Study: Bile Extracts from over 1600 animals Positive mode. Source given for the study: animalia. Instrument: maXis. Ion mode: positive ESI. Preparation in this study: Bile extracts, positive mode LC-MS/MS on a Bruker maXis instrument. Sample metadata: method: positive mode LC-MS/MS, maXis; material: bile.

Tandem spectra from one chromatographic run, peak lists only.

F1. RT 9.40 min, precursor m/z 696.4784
mz:158.9704 ab:7.0, mz:200.9564 ab:2.9, mz:216.9247 ab:3.7, mz:226.9517 ab:16.3, mz:243.9462 ab:2.7, mz:560.3890 ab:4.6, mz:560.4996 ab:100.0, mz:561.4006 ab:7.3
mz:561.5054 ab:52.9, mz:562.4998 ab:7.4

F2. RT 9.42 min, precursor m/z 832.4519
mz:158.9632 ab:33.8, mz:200.9560 ab:9.0, mz:216.9246 ab:17.5, mz:218.9101 ab:7.9, mz:226.9507 ab:100.0, mz:294.9384 ab:6.6, mz:342.9316 ab:5.8, mz:354.9668 ab:5.6
mz:560.4988 ab:11.0, mz:561.5142 ab:9.1

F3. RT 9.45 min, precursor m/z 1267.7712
mz:209.0098 ab:4.6, mz:1197.7690 ab:3.7, mz:1199.5823 ab:10.4, mz:1199.7791 ab:100.0, mz:1200.6882 ab:21.4, mz:1200.7863 ab:88.4, mz:1201.7063 ab:10.3, mz:1201.7894 ab:26.9
mz:1202.7523 ab:8.5, mz:1267.7566 ab:5.1

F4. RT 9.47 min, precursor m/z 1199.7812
mz:158.9508 ab:1.6, mz:294.9351 ab:1.6, mz:733.4896 ab:1.5, mz:1197.6868 ab:1.8, mz:1197.7578 ab:2.8, mz:1199.7800 ab:100.0

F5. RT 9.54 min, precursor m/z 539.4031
mz:135.0034 ab:13.2, mz:200.9523 ab:34.7, mz:256.2615 ab:20.5, mz:264.2690 ab:100.0, mz:265.2721 ab:24.3, mz:266.2818 ab:19.7, mz:282.2820 ab:21.6, mz:283.2720 ab:13.6
mz:284.2878 ab:22.6, mz:522.5223 ab:14.4

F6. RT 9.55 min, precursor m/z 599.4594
mz:132.9910 ab:3.6, mz:135.0042 ab:11.3, mz:158.9670 ab:20.2, mz:190.9294 ab:3.7, mz:200.9451 ab:15.3, mz:206.8881 ab:3.2, mz:226.9509 ab:19.3, mz:243.0182 ab:3.3
mz:270.9717 ab:4.3, mz:599.4602 ab:100.0

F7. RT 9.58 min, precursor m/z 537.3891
mz:95.0855 ab:6.8, mz:200.9494 ab:17.2, mz:252.2712 ab:9.1, mz:256.2576 ab:13.2, mz:264.2628 ab:59.9, mz:265.2754 ab:14.2, mz:282.2702 ab:13.6, mz:284.2922 ab:10.4
mz:311.2715 ab:6.6, mz:537.3920 ab:100.0

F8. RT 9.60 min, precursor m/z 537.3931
mz:134.9872 ab:5.8, mz:200.9538 ab:38.1, mz:252.2678 ab:11.4, mz:256.2636 ab:7.4, mz:264.2180 ab:6.3, mz:264.2666 ab:43.3, mz:265.2537 ab:5.7, mz:265.2849 ab:7.5
mz:283.2909 ab:6.6, mz:537.3936 ab:100.0

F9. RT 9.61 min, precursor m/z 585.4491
mz:176.0709 ab:4.1, mz:193.0812 ab:3.9, mz:200.9514 ab:4.3, mz:226.9507 ab:8.6, mz:242.8459 ab:4.1, mz:252.8797 ab:4.2, mz:312.0391 ab:3.7, mz:500.3968 ab:4.1
mz:529.3724 ab:5.1, mz:585.4453 ab:100.0

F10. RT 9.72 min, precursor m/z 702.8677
mz:135.0008 ab:3.7, mz:158.9678 ab:25.7, mz:200.9382 ab:2.8, mz:226.9526 ab:100.0, mz:227.9580 ab:7.6, mz:228.9529 ab:2.7, mz:294.9384 ab:4.6, mz:362.9243 ab:10.7
mz:396.1576 ab:2.3, mz:431.9010 ab:2.6

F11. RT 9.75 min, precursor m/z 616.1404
mz:167.0556 ab:5.9, mz:239.0946 ab:8.4, mz:285.0100 ab:6.4, mz:286.0100 ab:7.4, mz:300.0567 ab:5.4, mz:301.0583 ab:8.5, mz:356.0644 ab:6.6, mz:357.0649 ab:9.3
mz:358.0660 ab:7.4, mz:616.1388 ab:100.0

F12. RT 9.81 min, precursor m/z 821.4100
mz:226.9523 ab:3.4, mz:685.2163 ab:2.3, mz:685.2764 ab:5.3, mz:685.4344 ab:100.0, mz:686.4373 ab:51.7, mz:687.4500 ab:10.2, mz:688.4564 ab:2.4, mz:703.4365 ab:2.5
mz:726.4468 ab:2.0

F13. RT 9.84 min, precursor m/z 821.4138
mz:158.9642 ab:5.7, mz:200.9535 ab:3.4, mz:216.9180 ab:2.9, mz:226.9490 ab:10.6, mz:685.2997 ab:4.3, mz:685.4354 ab:100.0, mz:686.4399 ab:35.4, mz:687.4380 ab:9.9
mz:688.4759 ab:2.7, mz:727.4749 ab:2.9

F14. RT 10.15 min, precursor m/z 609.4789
mz:135.0027 ab:29.3, mz:158.9633 ab:10.8, mz:167.0575 ab:11.7, mz:200.9519 ab:44.0, mz:270.9799 ab:13.9, mz:285.0116 ab:14.6, mz:299.0691 ab:15.9, mz:327.2227 ab:100.0
mz:328.2301 ab:18.6, mz:355.0705 ab:16.9

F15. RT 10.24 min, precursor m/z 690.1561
mz:216.9236 ab:9.4, mz:225.0430 ab:8.3, mz:226.9469 ab:10.5, mz:360.0196 ab:7.0, mz:361.0248 ab:14.1, mz:363.0272 ab:6.8, mz:430.0893 ab:6.4, mz:618.5184 ab:6.2
mz:686.4281 ab:8.5, mz:690.1558 ab:100.0

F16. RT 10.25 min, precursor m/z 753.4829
mz:158.9585 ab:7.9, mz:216.9202 ab:6.9, mz:226.9425 ab:14.7, mz:290.9538 ab:5.6, mz:307.1559 ab:5.0, mz:617.3925 ab:8.6, mz:617.5088 ab:100.0, mz:618.5088 ab:42.8
mz:619.5098 ab:7.3, mz:689.1492 ab:8.6

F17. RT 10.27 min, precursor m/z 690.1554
mz:158.9617 ab:7.8, mz:167.0563 ab:10.5, mz:216.9222 ab:11.6, mz:226.9493 ab:17.7, mz:355.0634 ab:7.6, mz:360.0234 ab:7.8, mz:361.0278 ab:7.1, mz:618.5053 ab:11.2
mz:686.4240 ab:12.8, mz:690.1591 ab:100.0

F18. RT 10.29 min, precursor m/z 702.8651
mz:158.9285 ab:2.9, mz:158.9648 ab:41.4, mz:226.9509 ab:100.0, mz:227.9603 ab:5.2, mz:228.9602 ab:3.3, mz:294.9398 ab:9.8, mz:362.8722 ab:2.9, mz:362.9143 ab:10.2
mz:363.9273 ab:3.9, mz:430.8955 ab:4.9

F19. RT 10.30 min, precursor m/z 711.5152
mz:200.9515 ab:12.6, mz:226.9521 ab:7.0, mz:244.9963 ab:5.1, mz:301.2097 ab:5.5, mz:306.8952 ab:5.0, mz:495.2711 ab:5.6, mz:643.3768 ab:5.8, mz:643.5201 ab:100.0
mz:644.4373 ab:7.3, mz:644.5218 ab:54.5

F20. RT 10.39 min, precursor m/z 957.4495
mz:158.9625 ab:19.6, mz:216.9253 ab:6.3, mz:226.9489 ab:100.0, mz:227.9588 ab:10.0, mz:270.9481 ab:8.1, mz:294.9161 ab:9.1, mz:294.9385 ab:11.2, mz:362.9230 ab:5.4
mz:460.8799 ab:6.1, mz:822.6360 ab:7.6

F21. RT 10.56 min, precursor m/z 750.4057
mz:135.0047 ab:8.1, mz:226.9516 ab:19.1, mz:270.9771 ab:8.3, mz:616.5677 ab:18.4, mz:709.3777 ab:100.0, mz:710.3177 ab:16.4, mz:710.3813 ab:39.4, mz:711.3774 ab:51.6
mz:712.3826 ab:17.6, mz:713.3777 ab:7.8

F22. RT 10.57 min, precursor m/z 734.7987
mz:134.9996 ab:5.3, mz:158.9624 ab:19.3, mz:200.9468 ab:15.6, mz:216.9240 ab:6.5, mz:226.9528 ab:100.0, mz:227.9556 ab:8.2, mz:270.9700 ab:10.1, mz:294.9297 ab:7.3
mz:362.9283 ab:8.3, mz:392.8777 ab:4.9

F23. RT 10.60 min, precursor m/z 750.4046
mz:226.9500 ab:8.6, mz:270.9761 ab:7.7, mz:616.4833 ab:9.6, mz:616.5488 ab:30.9, mz:617.5540 ab:8.7, mz:617.5779 ab:9.7, mz:709.3798 ab:100.0, mz:710.3834 ab:52.4
mz:711.3752 ab:53.7, mz:712.3766 ab:20.9

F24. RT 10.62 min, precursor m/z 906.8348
mz:158.9646 ab:14.8, mz:226.9519 ab:100.0, mz:227.9540 ab:8.4, mz:294.9320 ab:15.5, mz:362.9267 ab:33.3, mz:430.9056 ab:29.6, mz:498.9145 ab:9.5, mz:836.6155 ab:10.6
mz:836.6599 ab:8.6, mz:837.6649 ab:9.4

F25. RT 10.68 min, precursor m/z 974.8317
mz:158.9611 ab:12.1, mz:226.9492 ab:100.0, mz:294.9302 ab:18.2, mz:362.9192 ab:58.3, mz:430.8602 ab:10.2, mz:430.9128 ab:49.3, mz:498.8963 ab:8.2, mz:531.0862 ab:7.2
mz:836.6524 ab:9.3, mz:837.6654 ab:12.7

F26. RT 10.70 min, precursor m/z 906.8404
mz:158.9631 ab:16.5, mz:216.9261 ab:9.0, mz:226.9519 ab:100.0, mz:244.9271 ab:4.6, mz:294.9336 ab:14.8, mz:362.9263 ab:44.3, mz:430.9144 ab:29.6, mz:498.9026 ab:13.8
mz:836.6404 ab:7.2, mz:837.6577 ab:5.6

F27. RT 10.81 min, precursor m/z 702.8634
mz:158.9653 ab:24.5, mz:226.9515 ab:100.0, mz:227.9595 ab:3.9, mz:294.9268 ab:5.2, mz:362.9274 ab:11.9, mz:430.9114 ab:2.9

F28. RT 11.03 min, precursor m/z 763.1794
mz:167.0582 ab:13.4, mz:226.9498 ab:35.0, mz:239.0981 ab:19.3, mz:299.0560 ab:24.6, mz:300.0613 ab:13.9, mz:301.0623 ab:22.2, mz:359.0273 ab:17.3, mz:360.0258 ab:12.2
mz:361.0228 ab:12.8, mz:763.1813 ab:100.0

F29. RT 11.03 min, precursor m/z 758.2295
mz:167.0534 ab:26.6, mz:225.0456 ab:20.2, mz:226.9421 ab:20.4, mz:239.0882 ab:44.5, mz:299.0602 ab:100.0, mz:300.0681 ab:18.7, mz:355.0694 ab:31.3, mz:359.0284 ab:31.1
mz:361.0277 ab:19.4, mz:416.0345 ab:17.7

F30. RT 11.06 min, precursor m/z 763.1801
mz:167.0551 ab:23.1, mz:216.9176 ab:18.8, mz:225.0375 ab:13.1, mz:226.9521 ab:49.5, mz:240.1078 ab:12.6, mz:299.0658 ab:53.1, mz:300.0641 ab:20.9, mz:301.0442 ab:21.1
mz:360.0377 ab:16.4, mz:763.1893 ab:100.0

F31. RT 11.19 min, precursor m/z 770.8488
mz:158.9680 ab:11.4, mz:226.9484 ab:100.0, mz:227.9564 ab:4.0, mz:228.9469 ab:3.0, mz:294.9339 ab:8.9, mz:298.0180 ab:2.4, mz:362.8629 ab:2.4, mz:362.9203 ab:13.7
mz:430.9130 ab:5.6

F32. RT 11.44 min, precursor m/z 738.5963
mz:158.9639 ab:13.1, mz:226.9510 ab:30.2, mz:244.9821 ab:4.3, mz:670.4299 ab:4.6, mz:670.6016 ab:100.0, mz:671.4767 ab:6.0, mz:671.6163 ab:37.4, mz:672.5853 ab:9.4
mz:672.6304 ab:7.0, mz:674.5820 ab:4.0

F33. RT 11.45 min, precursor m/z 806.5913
mz:158.9683 ab:10.4, mz:226.9177 ab:13.0, mz:226.9512 ab:57.4, mz:226.9855 ab:8.0, mz:362.9253 ab:10.8, mz:670.4809 ab:8.4, mz:670.6057 ab:100.0, mz:671.6160 ab:70.8
mz:672.6210 ab:18.6, mz:674.6057 ab:9.7

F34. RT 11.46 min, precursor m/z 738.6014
mz:158.9651 ab:6.1, mz:226.9522 ab:25.0, mz:270.9739 ab:3.2, mz:324.8885 ab:3.6, mz:670.6119 ab:100.0, mz:671.4159 ab:3.4, mz:671.5187 ab:4.2, mz:671.6162 ab:37.9
mz:672.6011 ab:9.3, mz:674.6102 ab:4.1

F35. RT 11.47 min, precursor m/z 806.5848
mz:158.9662 ab:9.2, mz:226.9129 ab:6.8, mz:226.9505 ab:22.5, mz:294.9335 ab:8.3, mz:670.4277 ab:7.0, mz:670.6141 ab:100.0, mz:671.4827 ab:4.6, mz:671.5549 ab:11.1
mz:671.6132 ab:36.7, mz:672.6138 ab:15.0

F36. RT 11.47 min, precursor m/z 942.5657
mz:158.9626 ab:15.7, mz:226.9047 ab:4.5, mz:226.9510 ab:100.0, mz:227.9548 ab:3.1, mz:294.9337 ab:11.7, mz:362.9225 ab:6.6, mz:430.9103 ab:3.7, mz:498.9034 ab:3.6
mz:670.6047 ab:10.0, mz:671.6021 ab:6.4

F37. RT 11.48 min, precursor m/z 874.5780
mz:158.9643 ab:82.1, mz:226.8800 ab:6.1, mz:226.9526 ab:100.0, mz:243.9354 ab:5.0, mz:362.9291 ab:16.7, mz:430.9123 ab:7.4, mz:670.5236 ab:7.0, mz:670.5662 ab:8.7
mz:670.6064 ab:22.7, mz:671.6085 ab:12.4

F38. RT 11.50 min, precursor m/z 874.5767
mz:158.9647 ab:58.0, mz:226.9131 ab:14.1, mz:226.9527 ab:100.0, mz:270.9787 ab:6.6, mz:294.9339 ab:7.4, mz:362.9288 ab:11.6, mz:388.8404 ab:6.2, mz:670.5616 ab:10.2
mz:670.6076 ab:16.4, mz:671.6227 ab:8.4

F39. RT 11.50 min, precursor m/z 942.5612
mz:158.9631 ab:25.3, mz:226.9510 ab:100.0, mz:227.9665 ab:3.4, mz:294.9392 ab:5.9, mz:362.9121 ab:5.4, mz:430.9144 ab:5.3, mz:670.5345 ab:5.8, mz:670.6124 ab:16.5
mz:671.6303 ab:5.3, mz:674.6069 ab:4.4

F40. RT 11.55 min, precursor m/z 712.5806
mz:158.9633 ab:4.6, mz:216.9290 ab:4.4, mz:226.9576 ab:11.3, mz:300.8702 ab:4.3, mz:644.4529 ab:5.5, mz:644.5952 ab:100.0, mz:645.5921 ab:31.1, mz:646.4634 ab:4.4
mz:646.5995 ab:18.1, mz:647.5641 ab:5.3

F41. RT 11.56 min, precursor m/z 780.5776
mz:158.9620 ab:8.4, mz:226.9469 ab:9.3, mz:373.2380 ab:7.2, mz:644.4128 ab:5.8, mz:644.4604 ab:6.6, mz:644.5880 ab:100.0, mz:644.6720 ab:5.7, mz:645.5859 ab:42.7
mz:646.5786 ab:4.8, mz:646.6223 ab:11.5

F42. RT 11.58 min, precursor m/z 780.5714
mz:135.0040 ab:10.7, mz:158.9669 ab:8.9, mz:226.9538 ab:33.6, mz:270.9812 ab:8.0, mz:300.9345 ab:8.6, mz:437.8686 ab:8.1, mz:644.5923 ab:100.0, mz:645.5065 ab:11.8
mz:645.5966 ab:39.9, mz:646.5608 ab:10.1

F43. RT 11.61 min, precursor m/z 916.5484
mz:158.9672 ab:29.2, mz:200.9426 ab:10.2, mz:226.9519 ab:100.0, mz:270.9861 ab:5.4, mz:294.9146 ab:6.3, mz:356.1291 ab:5.1, mz:362.9221 ab:6.3, mz:644.5881 ab:16.1
mz:645.5880 ab:10.3, mz:850.6812 ab:5.9

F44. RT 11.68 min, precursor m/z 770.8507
mz:135.0066 ab:2.5, mz:158.9648 ab:13.3, mz:226.9508 ab:100.0, mz:227.9497 ab:5.7, mz:294.9354 ab:8.3, mz:298.0349 ab:3.3, mz:299.1098 ab:2.9, mz:362.9209 ab:12.5
mz:430.9096 ab:13.8

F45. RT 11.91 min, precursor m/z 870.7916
mz:107.9676 ab:4.8, mz:158.9631 ab:9.1, mz:226.9504 ab:100.0, mz:243.9281 ab:7.1, mz:270.9720 ab:9.2, mz:294.9232 ab:10.0, mz:362.9199 ab:17.5, mz:392.8884 ab:5.3
mz:430.9110 ab:10.3, mz:498.8255 ab:6.1

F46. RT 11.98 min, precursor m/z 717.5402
mz:158.9660 ab:8.4, mz:176.0654 ab:11.3, mz:226.9494 ab:18.8, mz:243.9363 ab:7.7, mz:311.9196 ab:3.9, mz:349.0950 ab:5.5, mz:349.1954 ab:100.0, mz:350.1998 ab:18.7
mz:648.5455 ab:4.5, mz:717.5465 ab:50.5

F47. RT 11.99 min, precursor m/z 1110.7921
mz:158.9706 ab:11.6, mz:226.9482 ab:100.0, mz:227.9392 ab:9.9, mz:294.9432 ab:13.8, mz:362.9267 ab:37.5, mz:430.9107 ab:70.8, mz:498.8910 ab:28.5, mz:566.8857 ab:34.7
mz:634.8790 ab:14.5, mz:702.8911 ab:11.4

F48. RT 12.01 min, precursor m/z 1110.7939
mz:158.9648 ab:16.4, mz:226.9495 ab:100.0, mz:294.9400 ab:21.5, mz:298.0284 ab:12.4, mz:362.9269 ab:58.6, mz:430.9174 ab:62.5, mz:498.9131 ab:37.8, mz:566.8947 ab:27.1
mz:634.8743 ab:19.6, mz:702.8629 ab:11.3

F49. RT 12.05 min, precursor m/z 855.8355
mz:134.9993 ab:8.9, mz:158.9688 ab:9.7, mz:176.0696 ab:9.7, mz:226.9492 ab:100.0, mz:227.9563 ab:10.9, mz:243.9348 ab:13.3, mz:349.1422 ab:8.3, mz:362.9193 ab:21.1
mz:447.9089 ab:23.4, mz:491.3739 ab:8.6

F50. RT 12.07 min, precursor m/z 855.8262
mz:158.9601 ab:18.1, mz:176.0715 ab:8.7, mz:226.9505 ab:100.0, mz:243.9442 ab:24.3, mz:294.9301 ab:10.5, mz:312.0358 ab:8.2, mz:362.9298 ab:21.8, mz:379.9160 ab:26.2
mz:430.8965 ab:7.7, mz:447.9132 ab:7.6

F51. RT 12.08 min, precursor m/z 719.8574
mz:107.9711 ab:8.5, mz:158.9646 ab:30.3, mz:174.9444 ab:7.6, mz:200.9520 ab:8.0, mz:226.9512 ab:100.0, mz:227.9478 ab:7.9, mz:243.9183 ab:7.6, mz:243.9440 ab:26.5
mz:349.1938 ab:39.3, mz:717.5473 ab:24.0

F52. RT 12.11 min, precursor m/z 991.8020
mz:158.9669 ab:16.7, mz:200.9514 ab:15.6, mz:226.9502 ab:100.0, mz:294.9349 ab:15.1, mz:362.9333 ab:21.1, mz:379.9114 ab:13.0, mz:430.8921 ab:15.7, mz:430.9178 ab:17.4
mz:447.8919 ab:20.9, mz:498.8999 ab:12.1

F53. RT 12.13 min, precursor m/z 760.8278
mz:158.9619 ab:22.6, mz:184.0784 ab:9.4, mz:200.9514 ab:27.1, mz:216.9238 ab:65.2, mz:218.8902 ab:8.4, mz:218.9206 ab:11.8, mz:226.9529 ab:100.0, mz:227.9586 ab:11.7
mz:284.9160 ab:15.0, mz:352.8903 ab:18.4

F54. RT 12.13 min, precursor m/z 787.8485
mz:124.0930 ab:8.1, mz:158.9658 ab:43.7, mz:164.0058 ab:13.5, mz:200.9540 ab:11.9, mz:216.9218 ab:12.0, mz:226.9491 ab:100.0, mz:243.9423 ab:44.8, mz:294.9305 ab:9.6
mz:379.9198 ab:12.4, mz:645.4816 ab:18.6

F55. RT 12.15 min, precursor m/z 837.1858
mz:158.9627 ab:15.7, mz:200.9508 ab:5.1, mz:216.9246 ab:3.8, mz:226.9501 ab:100.0, mz:227.9503 ab:4.5, mz:294.9359 ab:9.4, mz:362.8833 ab:4.1, mz:362.9297 ab:17.2
mz:430.9102 ab:8.8, mz:837.1953 ab:50.0

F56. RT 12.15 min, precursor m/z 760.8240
mz:158.9622 ab:33.5, mz:184.0731 ab:14.5, mz:200.9545 ab:83.7, mz:216.9226 ab:60.0, mz:218.9199 ab:20.2, mz:226.9494 ab:100.0, mz:284.9132 ab:11.5, mz:352.8912 ab:9.9
mz:353.8998 ab:11.4, mz:420.8905 ab:11.5

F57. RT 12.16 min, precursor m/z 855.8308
mz:158.9596 ab:15.6, mz:200.9503 ab:13.3, mz:226.9516 ab:100.0, mz:243.9388 ab:33.9, mz:294.9445 ab:16.1, mz:362.9148 ab:8.4, mz:379.8958 ab:14.4, mz:379.9193 ab:17.1
mz:430.9085 ab:9.4, mz:447.8964 ab:10.8

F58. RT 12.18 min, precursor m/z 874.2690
mz:158.9663 ab:30.2, mz:200.9547 ab:15.1, mz:226.9511 ab:100.0, mz:294.9331 ab:13.7, mz:362.8940 ab:9.7, mz:362.9276 ab:20.2, mz:430.9045 ab:19.4, mz:566.8945 ab:8.8
mz:602.3083 ab:7.8, mz:808.4926 ab:8.5

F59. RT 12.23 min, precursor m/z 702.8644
mz:158.9647 ab:21.8, mz:226.9512 ab:100.0, mz:227.9555 ab:4.0, mz:294.9382 ab:4.6, mz:362.9259 ab:10.1, mz:430.9088 ab:4.4

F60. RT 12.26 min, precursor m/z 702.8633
mz:158.9655 ab:23.7, mz:226.9513 ab:100.0, mz:227.9540 ab:3.1, mz:294.9354 ab:3.5, mz:362.9240 ab:13.1, mz:430.9113 ab:4.1
